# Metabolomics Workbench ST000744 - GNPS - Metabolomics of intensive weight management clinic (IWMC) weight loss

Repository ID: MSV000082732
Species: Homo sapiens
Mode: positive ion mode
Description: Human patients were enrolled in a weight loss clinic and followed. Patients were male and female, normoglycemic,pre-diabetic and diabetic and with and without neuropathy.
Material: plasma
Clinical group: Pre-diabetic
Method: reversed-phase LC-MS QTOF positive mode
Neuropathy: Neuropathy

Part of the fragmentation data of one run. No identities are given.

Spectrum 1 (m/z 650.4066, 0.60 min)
{"mass": [119.085, 219.174, 234.188, 236.159, 236.179, 236.211, 281.142, 415.215, 432.235, 432.244, 437.195, 438.204, 453.165, 453.184, 454.173, 455.160, 456.166, 615.402, 633.431, 648.334, 650.404], "intensity": [33, 448, 12, 15, 14, 21, 10, 145, 13, 14, 28, 40, 58, 28, 367, 13, 13, 12, 13, 13, 999]}

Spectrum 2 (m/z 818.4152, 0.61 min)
{"mass": [119.085, 135.080, 281.138, 387.182, 404.205, 415.212, 432.238, 818.408], "intensity": [102, 24, 52, 273, 169, 999, 554, 402]}

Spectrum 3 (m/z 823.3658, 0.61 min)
{"mass": [409.160, 437.194, 453.169, 823.365], "intensity": [229, 999, 73, 385]}

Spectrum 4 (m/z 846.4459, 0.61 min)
{"mass": [119.085, 135.080, 281.139, 295.117, 397.202, 415.211, 432.238, 846.445], "intensity": [134, 49, 111, 34, 36, 999, 565, 229]}

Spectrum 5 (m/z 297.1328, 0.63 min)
{"mass": [55.062, 69.033, 79.055, 105.068, 105.075, 121.032, 121.101, 122.034, 123.080, 123.119, 129.054, 133.064, 135.071, 149.024, 150.026, 151.080, 154.088, 206.084, 233.232, 256.267, 262.185, 265.169, 279.122, 279.160, 279.226, 280.133, 280.163, 280.216], "intensity": [25, 28, 42, 103, 28, 21, 29, 37, 21, 21, 22, 999, 22, 699, 699, 47, 47, 113, 33, 23, 23, 62, 129, 40, 144, 32, 350, 32]}

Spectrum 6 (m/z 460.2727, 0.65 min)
{"mass": [107.083, 119.085, 133.062, 135.079, 175.062, 281.135, 309.130, 397.194, 407.313, 415.210, 443.205, 460.268], "intensity": [9, 220, 8, 47, 8, 19, 13, 9, 7, 210, 332, 999]}

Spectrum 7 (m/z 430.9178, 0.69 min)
{"mass": [97.064, 105.069, 107.085, 119.085, 120.089, 129.056, 133.064, 135.080, 149.098, 151.075, 175.109, 177.128, 263.127, 264.130, 269.192, 271.208, 279.123, 280.123, 297.134, 297.223, 367.298, 377.287, 395.296, 396.189, 413.193, 413.307, 414.200, 415.211], "intensity": [30, 27, 25, 151, 41, 22, 999, 55, 21, 52, 21, 63, 33, 44, 50, 23, 234, 77, 828, 31, 104, 79, 385, 66, 42, 235, 255, 244]}

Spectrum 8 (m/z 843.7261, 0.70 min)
{"mass": [119.083, 413.186, 415.212, 428.131, 429.144, 429.193, 429.230, 430.143, 430.212, 432.239, 437.179, 438.176, 453.167, 454.172, 455.167, 455.187, 456.169, 457.172, 783.435], "intensity": [37, 36, 249, 37, 38, 48, 152, 31, 23, 161, 47, 23, 999, 149, 182, 47, 255, 209, 23]}

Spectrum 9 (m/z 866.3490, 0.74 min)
{"mass": [415.214, 437.192, 438.198, 451.150, 451.211, 452.154, 452.213, 453.169, 454.172], "intensity": [23, 84, 108, 161, 260, 162, 327, 999, 503]}

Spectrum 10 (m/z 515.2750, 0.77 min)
{"mass": [59.063, 100.113, 101.072, 101.109, 119.084, 120.092, 281.137, 380.123, 381.110, 409.167, 409.186, 415.212, 416.221, 453.146, 453.170, 454.167, 455.167, 473.149, 480.351, 497.365, 498.371], "intensity": [142, 541, 313, 999, 145, 59, 93, 66, 71, 79, 62, 144, 483, 46, 121, 51, 460, 243, 75, 53, 156]}

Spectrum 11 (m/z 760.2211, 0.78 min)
{"mass": [302.033, 345.014, 346.020, 346.179, 415.218, 438.189, 453.165, 454.183, 700.175, 760.224], "intensity": [42, 20, 999, 35, 50, 27, 29, 21, 20, 453]}

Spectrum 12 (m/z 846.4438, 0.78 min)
{"mass": [119.086, 135.080, 281.139, 397.201, 415.212, 432.239, 846.446], "intensity": [98, 29, 81, 24, 999, 323, 166]}

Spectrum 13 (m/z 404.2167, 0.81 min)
{"mass": [105.071, 121.065, 175.015, 231.077, 267.123, 275.068, 331.131, 387.193, 404.219], "intensity": [44, 30, 133, 28, 21, 49, 571, 999, 123]}

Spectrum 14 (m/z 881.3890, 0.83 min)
{"mass": [453.171, 467.184, 881.389], "intensity": [224, 999, 270]}

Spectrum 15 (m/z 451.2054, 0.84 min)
{"mass": [119.086, 120.088, 165.034, 175.013, 257.058, 275.067, 313.122, 331.136, 339.036, 347.139, 369.196, 377.086, 387.193, 387.324, 391.175, 391.195, 395.099, 398.316, 415.290, 415.319, 415.333, 416.335, 433.156, 433.171, 433.323, 434.186, 449.698, 451.210], "intensity": [30, 35, 31, 35, 10, 31, 29, 112, 13, 12, 24, 49, 70, 31, 59, 12, 139, 12, 13, 22, 30, 13, 44, 13, 28, 191, 10, 999]}

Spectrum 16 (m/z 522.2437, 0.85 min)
{"mass": [260.992, 337.026, 385.162, 393.087, 449.149, 466.176, 505.217, 522.240], "intensity": [41, 88, 34, 351, 999, 22, 143, 236]}

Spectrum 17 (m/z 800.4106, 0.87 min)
{"mass": [119.085, 135.080, 281.139, 313.120, 369.184, 385.196, 386.212, 397.197, 415.213, 432.240, 449.152, 453.175, 800.420], "intensity": [96, 21, 66, 94, 457, 34, 305, 36, 999, 396, 51, 33, 415]}

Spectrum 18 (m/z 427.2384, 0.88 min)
{"mass": [59.063, 117.065, 119.086, 133.084, 134.091, 135.078, 159.082, 283.180, 284.175, 363.329, 391.311, 391.326, 409.330, 409.352, 410.184, 410.303, 410.330, 427.236], "intensity": [215, 5, 33, 21, 10, 6, 6, 6, 32, 27, 15, 19, 12, 21, 7, 30, 38, 999]}

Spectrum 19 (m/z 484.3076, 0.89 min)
{"mass": [88.078, 88.113, 100.112, 249.185, 277.218, 283.179, 289.216, 293.244, 305.247, 307.187, 319.260, 331.272, 333.290, 343.259, 371.333, 385.345, 387.345, 389.344, 395.329, 403.358, 413.343, 431.351, 449.316, 449.361, 466.369, 467.373, 482.769, 484.306], "intensity": [9, 319, 9, 9, 13, 9, 9, 11, 9, 7, 15, 8, 9, 9, 19, 25, 9, 45, 36, 177, 148, 294, 8, 229, 10, 276, 14, 999]}

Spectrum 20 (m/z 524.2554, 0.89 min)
{"mass": [331.131, 377.090, 387.190, 395.101, 433.152, 450.158, 451.163, 489.358, 507.228, 507.365, 524.257], "intensity": [87, 36, 68, 157, 47, 23, 999, 30, 86, 34, 259]}

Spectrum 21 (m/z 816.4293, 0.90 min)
{"mass": [119.084, 133.064, 135.079, 251.127, 263.126, 281.135, 385.201, 402.228, 415.212, 419.185, 420.181, 432.244, 439.240, 454.187, 474.268, 474.294, 816.432], "intensity": [83, 83, 21, 392, 25, 91, 348, 306, 999, 38, 41, 353, 24, 21, 20, 37, 460]}

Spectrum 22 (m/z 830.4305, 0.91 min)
{"mass": [119.085, 135.080, 263.129, 281.138, 343.136, 397.203, 398.212, 399.200, 414.230, 414.936, 415.212, 416.222, 417.215, 432.238, 433.246, 434.246, 437.206, 438.196, 830.428], "intensity": [106, 36, 49, 51, 63, 94, 137, 547, 134, 25, 999, 415, 53, 359, 27, 37, 35, 27, 705]}

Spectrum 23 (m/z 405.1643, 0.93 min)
{"mass": [59.062, 105.069, 106.072, 121.063, 122.070, 133.066, 134.069, 159.121, 175.014, 187.109, 227.045, 231.076, 253.134, 268.122, 293.034, 331.154, 332.134, 337.180, 345.245, 346.014, 349.099, 359.155, 370.177, 370.264, 370.307, 387.290, 388.192, 405.163], "intensity": [28, 91, 36, 62, 36, 102, 36, 28, 123, 26, 40, 27, 55, 68, 146, 22, 43, 109, 28, 25, 722, 20, 21, 24, 21, 24, 498, 999]}

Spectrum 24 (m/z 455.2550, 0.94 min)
{"mass": [59.063, 119.085, 120.089, 438.237, 453.729, 455.255], "intensity": [321, 28, 13, 59, 9, 999]}

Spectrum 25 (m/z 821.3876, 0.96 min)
{"mass": [407.184, 423.158, 437.196, 453.171, 479.242, 543.181, 821.389], "intensity": [815, 106, 999, 339, 116, 37, 802]}

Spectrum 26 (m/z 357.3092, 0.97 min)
{"mass": [59.062, 88.115, 119.085, 135.115, 171.115, 192.907, 207.098, 213.170, 227.041, 228.045, 237.016, 256.959, 283.106, 284.113, 296.966, 297.013, 339.152, 339.208, 339.239, 340.166, 341.091, 357.311], "intensity": [999, 63, 31, 33, 50, 40, 55, 56, 86, 87, 29, 207, 113, 89, 49, 33, 35, 141, 53, 434, 62, 964]}

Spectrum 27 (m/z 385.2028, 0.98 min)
{"mass": [105.068, 133.064, 151.075, 235.132, 251.129, 265.147, 325.163, 332.262, 367.202, 385.206], "intensity": [45, 999, 21, 41, 553, 85, 33, 26, 34, 104]}

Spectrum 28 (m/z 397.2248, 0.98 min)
{"mass": [83.051, 91.057, 95.050, 107.086, 119.086, 129.055, 133.062, 135.080, 199.115, 207.099, 247.142, 263.128, 277.103, 337.208, 361.307], "intensity": [35, 45, 27, 31, 999, 23, 53, 83, 21, 50, 21, 523, 26, 104, 30]}

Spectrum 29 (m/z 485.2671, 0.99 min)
{"mass": [59.063, 71.062, 88.113, 89.061, 89.119, 279.231, 281.253, 292.239, 317.271, 327.202, 328.207, 372.331, 390.345, 396.324, 403.358, 404.362, 413.356, 414.343, 422.380, 431.351, 432.357, 449.354, 450.364, 467.334, 467.376, 468.313, 468.374, 485.267], "intensity": [87, 163, 184, 30, 41, 32, 54, 57, 48, 35, 34, 37, 56, 31, 34, 370, 48, 313, 60, 41, 667, 83, 476, 32, 79, 37, 752, 999]}

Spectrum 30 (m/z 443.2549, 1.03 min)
{"mass": [59.062, 59.083, 88.111, 89.114, 101.114, 119.083, 119.094, 121.105, 135.077, 135.114, 147.114, 255.094, 263.135, 301.148, 323.112, 323.187, 361.187, 383.149, 389.343, 390.354, 407.356, 408.326, 425.155, 425.364, 425.383, 426.324, 426.347, 443.256], "intensity": [235, 7, 16, 9, 8, 31, 8, 11, 31, 22, 31, 12, 16, 21, 14, 18, 10, 15, 197, 15, 72, 40, 15, 59, 16, 16, 10, 999]}

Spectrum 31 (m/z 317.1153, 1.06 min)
{"mass": [57.073, 69.071, 71.087, 81.070, 95.083, 97.101, 98.978, 121.102, 123.117, 124.119, 125.131, 132.060, 137.134, 142.130, 152.113, 162.137, 176.146, 196.948, 236.243, 246.231, 254.256, 256.961, 264.239, 281.251, 282.252, 299.269, 300.261, 317.116], "intensity": [10, 8, 7, 6, 6, 6, 5, 6, 9, 11, 8, 6, 6, 7, 6, 5, 5, 7, 12, 27, 19, 33, 49, 20, 257, 12, 170, 999]}

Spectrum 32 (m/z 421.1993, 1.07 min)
{"mass": [59.063, 143.119, 150.027, 198.957, 231.006, 249.032, 256.963, 287.145, 300.985, 305.079, 321.133, 321.149, 338.955, 361.045, 361.151, 361.306, 362.243, 363.119, 375.333, 385.313, 386.254, 386.270, 386.357, 403.307, 403.355, 404.186, 404.298, 421.201], "intensity": [13, 12, 12, 9, 15, 16, 72, 56, 23, 23, 24, 18, 33, 13, 44, 41, 38, 19, 26, 26, 39, 32, 6, 7, 20, 20, 13, 999]}

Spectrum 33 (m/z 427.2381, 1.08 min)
{"mass": [59.062, 85.069, 88.111, 105.025, 119.084, 120.091, 121.097, 133.068, 185.114, 283.188, 314.144, 363.291, 367.226, 391.285, 391.311, 395.178, 410.226, 410.316, 427.237], "intensity": [186, 6, 23, 6, 35, 5, 7, 11, 6, 10, 5, 9, 6, 15, 9, 6, 6, 34, 999]}

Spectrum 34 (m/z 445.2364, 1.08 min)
{"mass": [59.063, 88.116, 119.085, 133.067, 159.070, 185.130, 246.234, 265.139, 265.154, 273.143, 282.260, 325.189, 382.341, 385.124, 385.193, 387.094, 387.138, 409.317, 409.346, 410.325, 427.332, 428.212, 428.372, 445.236], "intensity": [146, 5, 19, 5, 7, 30, 11, 9, 37, 9, 6, 26, 14, 11, 11, 7, 25, 7, 14, 33, 35, 33, 18, 999]}

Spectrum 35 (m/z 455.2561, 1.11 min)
{"mass": [59.062, 119.085, 391.349, 391.369, 395.099, 395.177, 395.355, 397.199, 401.331, 419.354, 437.334, 437.364, 438.232, 438.366, 453.722, 455.254], "intensity": [358, 8, 9, 12, 10, 8, 26, 9, 16, 27, 7, 13, 7, 16, 12, 999]}

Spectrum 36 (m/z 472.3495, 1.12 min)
{"mass": [85.033, 88.111, 93.069, 119.091, 133.100, 303.151, 319.266, 335.293, 345.278, 367.364, 377.336, 391.356, 395.346, 401.348, 409.334, 412.201, 413.290, 419.351, 435.833, 437.325, 437.349, 437.396, 455.236, 455.256, 455.296, 455.368, 455.387, 472.346], "intensity": [27, 32, 23, 27, 25, 33, 42, 31, 49, 45, 61, 497, 123, 154, 47, 25, 25, 212, 26, 121, 200, 49, 33, 37, 33, 286, 59, 999]}

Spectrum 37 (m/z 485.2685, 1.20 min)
{"mass": [59.063, 71.061, 88.110, 133.098, 177.115, 220.213, 274.239, 279.231, 281.244, 282.246, 307.240, 389.341, 390.344, 392.743, 404.353, 404.373, 408.395, 414.350, 422.367, 425.137, 432.347, 432.371, 449.360, 450.367, 467.364, 468.374, 468.396, 485.266], "intensity": [105, 207, 132, 43, 44, 49, 39, 62, 39, 94, 74, 46, 143, 116, 268, 55, 38, 290, 99, 87, 434, 197, 45, 521, 91, 876, 64, 999]}

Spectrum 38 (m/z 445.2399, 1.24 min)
{"mass": [59.062, 167.093, 185.112, 273.146, 273.156, 315.169, 316.183, 316.191, 346.017, 364.257, 387.264, 392.344, 427.312, 428.227, 428.326, 445.241], "intensity": [142, 10, 15, 6, 25, 7, 15, 7, 7, 7, 15, 8, 37, 25, 20, 999]}

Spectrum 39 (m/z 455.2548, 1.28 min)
{"mass": [59.062, 89.060, 119.085, 133.063, 133.088, 245.220, 263.125, 263.240, 283.173, 284.177, 297.183, 373.343, 377.333, 377.350, 383.332, 391.360, 395.146, 395.255, 395.352, 397.199, 401.336, 401.370, 414.289, 419.357, 437.368, 438.336, 438.358, 455.253], "intensity": [259, 12, 92, 22, 32, 22, 12, 21, 54, 68, 14, 32, 21, 40, 29, 44, 23, 59, 76, 16, 93, 15, 13, 155, 109, 31, 24, 999]}

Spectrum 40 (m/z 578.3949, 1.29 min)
{"mass": [184.072, 502.330, 520.341, 578.393], "intensity": [112, 52, 999, 195]}

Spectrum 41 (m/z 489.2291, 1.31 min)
{"mass": [59.062, 105.075, 119.085, 120.088, 135.079, 136.086, 281.139, 282.141, 295.120, 301.222, 306.242, 321.242, 323.262, 366.981, 369.162, 415.209, 416.216, 418.374, 431.166, 435.327, 436.377, 453.330, 454.402, 471.348, 472.279, 472.358, 489.228], "intensity": [198, 10, 39, 26, 20, 7, 6, 18, 7, 6, 7, 10, 5, 5, 8, 10, 76, 25, 26, 10, 11, 6, 13, 16, 130, 10, 999]}

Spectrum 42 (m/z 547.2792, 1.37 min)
{"mass": [59.062, 119.085, 133.085, 184.073, 185.076, 186.076, 269.210, 292.234, 403.228, 404.235, 529.345, 530.280, 530.376, 547.285], "intensity": [90, 39, 28, 706, 178, 28, 28, 38, 24, 48, 113, 22, 225, 999]}

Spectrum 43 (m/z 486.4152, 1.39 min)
{"mass": [85.029, 249.220, 263.232, 281.255, 291.234, 309.248, 327.254, 367.355, 379.335, 389.361, 391.362, 397.355, 405.372, 415.359, 423.382, 433.368, 451.378, 469.391, 486.419], "intensity": [21, 24, 23, 27, 84, 23, 21, 82, 23, 23, 40, 44, 135, 445, 40, 507, 181, 999, 160]}

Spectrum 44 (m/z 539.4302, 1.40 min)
{"mass": [97.101, 104.109, 175.154, 337.275, 343.262, 371.289, 379.283, 391.323, 391.355, 391.378, 393.382, 394.304, 405.366, 407.309, 455.197, 457.419, 467.394, 468.393, 485.406, 486.395, 502.325, 503.411, 504.415, 521.385, 521.421, 522.409, 522.435, 539.429], "intensity": [35, 47, 38, 35, 39, 57, 120, 37, 78, 39, 56, 47, 67, 53, 71, 44, 59, 67, 81, 73, 51, 402, 266, 48, 999, 101, 69, 807]}

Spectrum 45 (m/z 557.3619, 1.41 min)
{"mass": [143.116, 224.177, 344.267, 361.232, 362.276, 372.229, 376.369, 379.279, 380.290, 390.310, 392.363, 394.372, 437.130, 468.389, 475.158, 486.408, 497.346, 504.401, 504.419, 521.422, 522.424, 540.430, 557.369], "intensity": [13, 11, 19, 37, 13, 21, 17, 18, 23, 11, 36, 22, 22, 21, 10, 18, 18, 79, 68, 12, 506, 265, 999]}

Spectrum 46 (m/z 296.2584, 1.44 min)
{"mass": [121.028, 149.023, 205.086, 279.160, 296.260], "intensity": [35, 999, 190, 207, 84]}

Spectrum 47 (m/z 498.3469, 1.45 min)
{"mass": [86.097, 87.097, 89.060, 104.106, 125.000, 133.087, 184.073, 185.077, 186.078, 291.260, 327.201, 417.367, 417.384, 427.373, 435.362, 445.356, 445.379, 463.362, 463.386, 480.327, 480.345, 481.270, 481.377, 481.424, 498.348], "intensity": [6, 6, 7, 6, 12, 12, 263, 118, 98, 7, 14, 13, 19, 6, 6, 8, 8, 9, 18, 22, 23, 12, 61, 5, 999]}

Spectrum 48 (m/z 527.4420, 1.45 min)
{"mass": [59.062, 104.105, 113.094, 149.095, 184.075, 207.140, 219.176, 277.214, 301.147, 386.268, 426.162, 467.265, 467.356, 468.281, 510.393, 527.442], "intensity": [187, 10, 27, 5, 6, 6, 30, 7, 8, 35, 22, 35, 9, 16, 22, 999]}

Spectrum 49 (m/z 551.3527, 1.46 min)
{"mass": [59.062, 137.075, 273.180, 273.204, 298.139, 301.143, 317.180, 323.193, 355.217, 413.328, 413.353, 431.247, 465.256, 491.194, 491.298, 491.360, 492.278, 493.307, 508.256, 515.446, 516.361, 533.383, 534.307, 534.382, 534.405, 551.361], "intensity": [12, 12, 54, 5, 7, 182, 6, 65, 15, 14, 6, 9, 9, 18, 7, 25, 7, 11, 9, 7, 12, 7, 28, 10, 14, 999]}

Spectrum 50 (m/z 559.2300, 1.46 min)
{"mass": [223.054, 271.206, 279.122, 297.132, 335.177, 353.191, 430.078, 430.101, 440.090, 486.147, 499.218, 500.213, 500.230, 506.431, 524.434, 542.206, 542.419, 542.454], "intensity": [54, 39, 32, 35, 56, 27, 48, 27, 33, 158, 21, 37, 58, 37, 86, 999, 25, 27]}

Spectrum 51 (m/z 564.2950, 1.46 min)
{"mass": [119.084, 133.064, 279.125, 413.195, 529.431, 547.269, 547.423, 564.299], "intensity": [281, 45, 97, 102, 28, 999, 31, 592]}
